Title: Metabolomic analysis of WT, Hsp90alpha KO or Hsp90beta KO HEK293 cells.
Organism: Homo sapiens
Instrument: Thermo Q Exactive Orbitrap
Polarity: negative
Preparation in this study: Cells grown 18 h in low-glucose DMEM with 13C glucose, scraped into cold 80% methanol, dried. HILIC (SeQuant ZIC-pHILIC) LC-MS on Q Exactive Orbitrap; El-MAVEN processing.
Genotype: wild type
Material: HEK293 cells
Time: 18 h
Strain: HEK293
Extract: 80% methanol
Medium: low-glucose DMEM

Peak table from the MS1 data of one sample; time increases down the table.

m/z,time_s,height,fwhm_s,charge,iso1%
150.020,604,4.9e4,12,-,-
169.051,604,4.3e4,25,-,-
189.077,604,4.2e4,13,-,-
841.185,606,1.2e5,5,-,-
387.114,606,8.7e4,10,-,-
86.025,606,8.2e4,71,-,-
716.162,606,6.8e4,5,-,-
201.113,606,4.7e4,11,-,-
142.014,606,4.7e4,18,-,-
144.111,606,4.6e4,16,-,-
206.057,606,4.3e4,109,-,-
374.037,607,2.3e5,10,-,-
646.054,607,1.7e5,12,-,-
405.119,607,1.6e5,10,-,-
221.025,607,1.0e5,70,-,-
170.997,607,9.8e4,13,-,-
212.075,607,9.6e4,23,-,-
140.072,607,7.0e4,18,-,-
156.912,607,5.8e4,17,-,-
487.178,608,3.1e5,7,-,-
363.097,608,1.6e5,11,-,-
124.000,608,1.6e5,14,-,-
107.225,608,1.3e5,9,-,-
205.082,608,1.2e5,6,-,-
896.095,608,9.2e4,8,-,-
152.035,608,8.0e4,148,-,-
201.077,608,5.3e4,16,-,-
245.114,609,3.6e5,8,-,-
521.033,609,3.3e5,15,-,-
124.013,609,3.0e5,12,-,-
167.021,609,2.1e5,14,-,-
999.135,609,1.9e5,7,-,-
506.122,609,1.7e5,6,-,-
202.072,609,1.6e5,8,-,-
159.066,609,1.5e5,55,-,-
124.016,609,1.3e5,13,-,-
316.080,609,1.3e5,6,-,-
291.131,609,1.3e5,11,-,-
250.020,609,1.2e5,7,-,-
305.064,609,1.2e5,7,-,-
110.976,609,1.2e5,5,-,-
191.020,609,1.1e5,10,-,-
184.061,609,1.0e5,11,-,-
217.048,609,8.3e4,6,-,-
168.036,610,2.9e5,8,-,-
347.103,610,2.7e5,6,-,-
250.093,610,2.1e5,11,-,-
222.047,610,1.7e5,6,-,-
324.097,610,1.0e5,11,-,-
170.057,610,9.5e4,12,-,-
231.099,610,9.2e4,8,-,-
154.028,611,3.2e5,11,-,-
292.090,611,2.2e5,9,-,-
771.075,611,1.4e5,13,-,-
161.981,611,1.4e5,11,-,-
94.273,611,1.3e5,6,-,-
156.025,611,1.2e5,8,-,-
359.169,611,1.0e5,5,-,-
251.148,611,9.8e4,18,-,-
294.087,611,4.6e4,8,-,-
160.061,613,2.8e5,11,-,-
171.973,613,2.6e5,8,-,-
395.145,613,1.3e5,7,-,-
198.017,613,1.1e5,11,-,-
182.035,613,9.9e4,20,-,-
70.025,613,9.3e4,4,-,-
751.677,613,9.2e4,7,-,-
223.056,613,7.9e4,11,-,-
101.651,613,5.2e4,11,-,-
188.068,614,1.5e5,13,-,-
380.104,614,1.1e5,8,-,-
267.987,614,9.2e4,6,-,-
124.023,614,5.4e4,8,-,-
245.089,614,3.3e4,9,-,-
382.111,615,2.5e5,12,-,-
290.088,615,1.9e5,14,-,-
303.980,615,1.8e5,13,-,-
250.976,615,1.6e5,13,-,-
207.127,615,1.6e5,8,-,-
411.983,615,1.5e5,19,-,-
183.006,615,1.4e5,27,-,-
351.659,615,1.2e5,7,-,-
130.042,615,8.4e4,9,-,-
242.098,615,4.8e4,7,-,-
248.979,616,3.2e5,12,-,-
123.949,616,2.9e5,15,-,-
326.065,616,2.8e5,25,-,-
301.983,616,2.7e5,14,-,-
356.983,616,2.5e5,15,-,-
145.073,616,2.3e5,12,-,-
330.481,616,2.1e5,12,-,-
106.923,616,2.0e5,14,-,-
328.484,616,1.8e5,14,-,-
246.982,616,1.7e5,12,-,-
145.081,616,1.5e5,8,-,-
299.985,616,1.5e5,11,-,-
462.990,616,1.4e5,12,-,-
149.075,616,1.3e5,9,-,-
383.484,616,1.2e5,12,-,-
407.988,616,1.2e5,7,-,-
91.967,616,1.2e5,14,-,-
357.981,616,1.1e5,13,-,-
305.977,616,1.1e5,8,-,-
70.027,616,9.9e4,8,-,-
460.992,616,8.8e4,6,-,-
110.917,616,8.0e4,12,-,-
125.946,617,3.3e5,13,-,-
74.940,617,2.6e5,19,-,-
329.483,617,2.4e5,13,-,-
331.479,617,1.4e5,9,-,-
328.062,617,9.9e4,11,-,-
200.039,617,7.4e4,12,-,-
78.692,617,6.1e4,9,-,-
489.491,617,5.9e4,9,-,-
78.691,617,4.4e4,8,-,-
288.121,617,4.4e4,14,-,-
127.017,617,3.0e4,11,-,-
144.970,618,3.7e5,17,-,-
108.920,618,1.6e5,14,-,-
127.943,618,9.9e4,9,-,-
197.022,618,9.3e4,25,-,-
366.976,618,9.2e4,26,-,-
418.001,618,9.1e4,11,-,-
126.998,618,8.4e4,21,-,-
145.026,618,7.1e4,12,-,-
235.905,618,6.5e4,9,-,-
354.986,620,1.9e5,15,-,-
154.993,620,1.6e5,25,-,-
311.109,620,1.6e5,19,-,-
355.984,620,1.3e5,13,-,-
199.970,620,1.0e5,14,-,-
327.485,620,1.0e5,13,-,-
379.102,620,7.6e4,9,-,-
358.980,620,6.2e4,11,-,-
838.021,620,5.7e4,8,-,-
82.972,621,2.1e5,26,-,-
464.986,621,7.9e4,8,-,-
185.003,621,5.3e4,18,-,-
89.075,621,5.1e4,7,-,-
175.993,621,4.8e4,8,-,-
128.892,622,3.8e5,18,1,17
288.109,622,1.7e5,19,-,-
84.991,622,1.2e5,47,-,-
173.996,622,1.2e5,27,-,-
130.042,622,9.2e4,17,-,-
409.986,622,9.1e4,8,-,-
286.880,622,9.0e4,11,-,-
288.877,622,4.9e4,7,-,-
164.012,623,1.3e5,29,-,-
498.324,623,8.7e4,8,-,-
178.977,623,6.8e4,43,-,-
266.983,623,5.8e4,13,-,-
180.030,623,4.0e4,6,-,-
125.001,624,1.6e5,15,-,-
103.004,624,3.6e4,11,-,-
148.863,626,1.4e5,15,-,-
168.914,626,9.4e4,32,-,-
145.017,626,9.0e4,10,-,-
162.982,626,8.2e4,43,-,-
131.040,626,6.6e4,6,-,-
166.029,626,5.9e4,8,-,-
131.051,626,5.7e4,8,-,-
259.036,626,5.0e4,26,-,-
261.966,626,4.5e4,5,-,-
288.778,627,1.4e5,25,-,-
309.102,627,1.0e5,15,-,-
192.959,627,1.0e5,44,-,-
107.053,627,9.0e4,44,-,-
113.989,627,7.7e4,43,-,-
132.868,627,7.4e4,23,-,-
128.030,627,6.2e4,6,-,-
140.994,627,4.5e4,30,-,-
169.026,627,4.2e4,12,-,-
158.046,628,2.0e5,33,-,-
164.840,628,1.7e5,19,-,-
76.031,628,1.7e5,7,-,-
162.842,628,1.6e5,22,-,-
124.004,628,1.4e5,17,-,-
421.035,628,1.4e5,12,-,-
145.978,628,1.3e5,11,-,-
246.020,628,1.3e5,14,-,-
344.075,628,1.0e5,17,-,-
328.963,628,1.0e5,12,-,-
132.043,628,1.0e5,13,-,-
391.147,628,9.5e4,11,-,-
239.925,628,8.7e4,18,-,-
316.115,628,8.2e4,12,-,-
166.835,628,7.5e4,16,-,-
205.018,628,6.7e4,19,-,-
95.994,628,6.3e4,23,-,-
170.911,628,6.3e4,27,-,-
136.878,628,6.3e4,10,-,-
99.045,628,5.7e4,15,-,-
91.031,628,5.2e4,13,-,-
82.954,629,2.8e5,18,-,-
226.986,629,2.3e5,10,-,-
203.020,629,2.3e5,13,-,-
134.056,629,2.2e5,11,-,-
224.988,629,1.9e5,11,-,-
423.033,629,1.9e5,8,-,-
